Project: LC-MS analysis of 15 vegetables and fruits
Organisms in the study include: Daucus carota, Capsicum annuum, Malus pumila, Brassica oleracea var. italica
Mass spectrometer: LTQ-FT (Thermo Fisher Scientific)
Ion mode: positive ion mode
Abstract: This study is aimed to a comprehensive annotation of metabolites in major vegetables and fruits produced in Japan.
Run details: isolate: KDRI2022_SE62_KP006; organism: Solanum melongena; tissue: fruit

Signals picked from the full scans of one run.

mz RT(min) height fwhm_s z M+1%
677.019 5.12 1.3e4 231 - -
224.011 5.18 1.2e4 119 - -
673.218 5.30 1.2e4 28 - -
227.982 5.34 1.6e4 195 - -
391.283 5.42 2.4e4 247 1 27
675.748 5.56 1.2e4 85 - -
249.206 5.85 2.2e4 247 - -
199.988 6.00 2.1e4 195 - -
287.221 6.72 1.2e4 247 - -
436.341 8.21 1.8e4 236 - -
324.206 8.98 3.4e4 258 - -
309.974 9.58 9.4e4 43 - -
401.939 9.58 7.7e4 35 - -
667.911 9.58 5.0e4 28 - -
583.891 9.66 9.9e4 39 - -
402.936 9.66 8.7e4 36 - -
625.921 9.66 7.7e4 28 - -
612.889 9.66 6.0e4 27 - -
595.921 9.66 5.3e4 24 - -
441.863 9.66 4.8e4 29 - -
171.043 9.66 2.7e4 21 - -
709.906 9.72 1.3e5 24 - -
610.564 9.72 1.2e5 43 - -
674.482 9.72 1.1e5 43 - -
959.681 9.72 9.3e4 36 - -
511.938 9.72 8.7e4 32 - -
585.891 9.72 7.9e4 28 - -
586.891 9.72 7.7e4 24 - -
640.868 9.72 6.5e4 19 - -
670.709 9.72 6.4e4 25 - -
283.025 9.72 6.3e4 39 - -
400.938 9.78 1.4e5 35 - -
962.240 9.78 1.2e5 35 - -
967.406 9.78 9.3e4 35 - -
509.941 9.78 8.8e4 28 - -
510.942 9.78 8.8e4 28 - -
615.786 9.78 7.2e4 32 - -
847.069 9.78 6.9e4 28 - -
219.983 9.78 6.8e4 39 - -
310.976 9.78 6.6e4 19 - -
